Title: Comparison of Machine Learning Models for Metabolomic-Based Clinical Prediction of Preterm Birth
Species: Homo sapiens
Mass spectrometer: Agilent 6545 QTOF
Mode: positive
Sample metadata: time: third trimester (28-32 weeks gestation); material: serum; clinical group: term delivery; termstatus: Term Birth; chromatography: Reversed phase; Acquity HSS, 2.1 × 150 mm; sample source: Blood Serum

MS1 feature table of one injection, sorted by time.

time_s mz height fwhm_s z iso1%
618 611.302 1.6e3 8 1 35
618 243.134 8.7e2 6 - -
618 538.866 3.4e3 12 2 54
618 530.353 1.2e3 11 - -
618 142.976 1.1e3 15 - -
618 204.138 3.4e3 4 1 14
618 293.207 2.3e3 6 - -
619 203.599 2.2e3 4 2 27
619 281.210 1.4e3 4 - -
619 371.178 1.3e3 3 - -
619 253.142 8.1e2 4 - -
619 372.273 3.1e3 3 1 19
619 825.552 3.3e3 12 1 34
619 345.166 1.5e3 4 - -
620 443.182 9.0e2 11 - -
620 502.289 2.0e3 4 1 23
620 259.631 1.7e3 4 2 26
621 658.417 2.2e3 13 2 66
621 542.346 1.5e3 14 - -
621 591.406 5.7e3 9 1 27
621 621.415 1.1e3 4 1 42
622 438.296 1.4e3 4 1 24
622 178.088 1.4e3 4 2 24
622 235.168 6.8e3 4 1 14
622 586.450 8.3e2 11 - -
622 655.939 9.9e2 14 2 76
623 331.187 6.4e3 3 1 17
623 399.174 1.6e3 4 - -
623 333.166 1.1e3 4 - -
623 416.164 8.5e2 4 - -
623 519.833 4.3e3 14 - -
623 194.593 4.1e3 4 2 27
623 577.391 1.9e3 3 1 27
623 249.183 1.3e3 4 - -
624 367.244 8.8e2 3 - -
624 285.203 1.1e3 4 - -
624 434.753 8.5e2 4 2 46
625 285.152 6.0e3 4 2 27
625 513.340 4.5e3 3 1 22
625 575.314 2.9e3 3 1 25
625 569.300 2.8e3 3 1 26
625 402.759 1.7e3 13 - -
625 294.139 1.0e3 4 2 43
625 634.427 9.7e2 15 2 44
625 587.271 9.4e2 4 1 35
625 576.409 5.1e3 3 1 33
625 781.527 4.9e3 10 1 34
625 489.338 4.1e3 4 1 25
625 517.354 2.0e3 13 - -
625 508.338 1.3e3 14 2 48
625 290.639 1.2e3 7 2 49
625 484.382 1.1e3 4 1 31
625 606.306 9.8e2 6 - -
626 289.640 3.0e3 6 2 38
626 104.106 2.6e3 6 - -
626 776.570 9.0e2 11 1 41
626 545.826 8.8e2 3 - -
626 612.322 1.2e3 5 1 29
626 629.313 9.7e2 5 - -
626 516.853 3.3e3 12 - -
626 140.067 2.8e3 6 - -
626 480.343 9.7e2 6 - -
626 288.640 9.1e2 6 2 32
627 636.404 2.8e3 15 2 72
627 291.192 1.6e3 4 - -
627 247.226 1.1e3 4 - -
627 440.356 1.0e3 5 - -
627 623.300 1.7e3 6 1 29
627 520.334 1.5e3 15 - -
627 263.197 1.1e3 16 - -
628 451.228 2.1e3 3 1 29
628 633.926 1.4e3 14 - -
628 352.304 8.2e2 4 - -
628 402.258 3.9e3 14 - -
628 396.330 8.4e2 4 - -
629 545.378 1.6e3 3 1 27
629 482.359 1.2e3 7 - -
630 327.249 1.8e3 5 1 18
630 317.207 1.1e3 7 - -
630 418.739 9.1e2 3 2 40
630 459.294 7.0e3 3 1 22
630 504.350 2.4e3 4 1 29
630 503.257 1.8e3 3 1 28
630 497.242 1.4e3 4 1 28
630 300.089 1.1e3 4 - -
630 258.111 9.7e2 4 - -
630 161.096 6.6e3 4 1 10
630 249.124 3.2e3 4 2 28
630 277.179 2.7e3 4 1 21
630 203.106 2.6e3 4 1 14
630 57.069 1.7e3 4 - -
630 331.223 1.5e3 8 1 24
630 259.063 1.4e3 4 - -
630 441.283 1.2e3 3 - -
630 367.147 1.1e3 4 1 23
630 175.111 8.4e2 4 - -
631 575.332 5.7e3 4 1 30
631 199.093 2.2e3 4 2 33
631 178.580 1.2e3 4 - -
631 612.415 1.0e3 14 - -
631 318.062 9.4e2 4 - -
631 361.130 9.2e2 4 - -
631 315.135 5.5e3 5 1 17
631 486.326 1.2e3 11 2 53
631 669.416 1.1e3 4 1 36
631 614.893 2.5e3 13 - -
632 497.820 4.4e3 13 2 32
632 614.391 4.0e3 13 - -
632 494.840 3.6e3 12 2 54
632 547.380 2.8e3 8 - -
632 738.503 1.9e3 10 - -
632 611.913 1.7e3 14 - -
632 625.391 1.5e3 4 1 38
633 732.544 9.0e2 11 1 49
633 84.960 1.4e3 66 - -
633 495.306 9.4e2 12 3 69
634 380.244 1.4e3 10 - -
634 615.394 9.9e2 13 - -
634 737.500 5.6e3 10 - -
634 581.366 2.0e3 4 1 34
634 313.212 8.4e2 4 - -
635 283.223 1.7e3 4 - -
635 321.238 1.2e3 4 - -
635 463.264 8.8e2 3 - -
636 589.900 2.1e3 13 2 71
636 592.378 5.2e3 12 2 55
636 537.338 2.4e3 4 1 27
636 480.631 8.8e2 14 3 91
637 493.311 3.1e3 3 1 26
638 365.134 3.4e3 8 1 19
638 69.994 4.6e3 109 - -
638 361.234 4.2e3 4 1 21
638 472.827 3.4e3 12 2 51
638 449.286 2.8e3 4 1 25
638 317.208 2.1e3 4 1 23
638 405.260 2.7e3 4 1 23
639 399.197 1.2e3 4 1 29
639 475.807 4.1e3 13 - -
639 335.182 2.6e3 4 1 17
639 236.164 1.9e3 4 1 19
639 927.620 8.6e2 11 - -
639 161.096 8.5e2 4 - -
639 277.179 5.2e3 4 - -
639 101.950 1.5e3 49 - -
639 444.307 1.4e3 3 1 23
640 178.580 3.7e3 4 2 20
640 464.312 1.7e3 8 1 23
640 262.143 1.8e3 4 - -
640 199.093 1.9e3 3 - -
640 278.182 9.7e2 4 - -
641 687.940 9.3e2 12 - -
641 70.991 1.9e3 109 - -
641 688.518 8.1e2 10 - -
642 693.474 4.9e3 10 1 30
642 283.223 2.0e3 5 - -
642 568.389 1.4e3 15 - -
643 311.197 1.2e3 7 - -
643 687.438 1.2e3 14 - -
643 571.367 1.2e3 14 - -
644 567.887 2.3e3 13 - -
644 570.365 6.0e3 14 2 57
644 140.951 1.4e3 83 - -
644 503.353 1.0e3 7 - -
645 371.275 1.3e3 11 - -
645 883.594 1.3e3 10 1 45
645 450.814 2.9e3 12 2 44
646 453.793 3.3e3 12 2 35
646 354.262 9.0e2 4 - -
647 665.926 1.5e3 12 - -
647 465.244 1.8e3 6 1 23
648 537.360 9.7e2 10 - -
648 662.947 9.5e2 13 - -
648 233.189 9.6e2 3 - -
648 367.186 8.6e2 7 - -
648 567.348 2.8e3 5 1 33
648 281.171 1.3e3 5 - -
648 335.124 9.9e2 3 - -
649 665.425 1.8e3 13 1 35
649 157.083 1.2e3 79 - -
650 548.352 6.1e3 12 2 53
650 545.874 2.8e3 13 2 59
651 409.197 2.6e3 3 1 22
652 91.504 3.8e3 162 - -
652 643.412 2.3e3 13 - -
653 428.800 1.8e3 10 2 44
653 431.278 5.0e3 12 2 46
653 379.186 4.8e3 3 1 23
653 643.913 1.8e3 12 - -
654 649.448 2.7e3 8 - -
654 354.262 8.7e2 3 - -
655 641.436 8.1e2 15 - -
655 331.187 6.3e3 3 1 17
655 567.349 2.0e3 3 1 35
655 518.367 1.2e3 3 - -
655 515.346 9.0e2 12 - -
655 839.568 1.9e3 11 1 41
655 695.396 1.8e3 2 1 40
655 517.273 1.5e3 2 1 27
655 490.335 1.2e3 3 1 32
655 313.212 9.8e2 9 - -
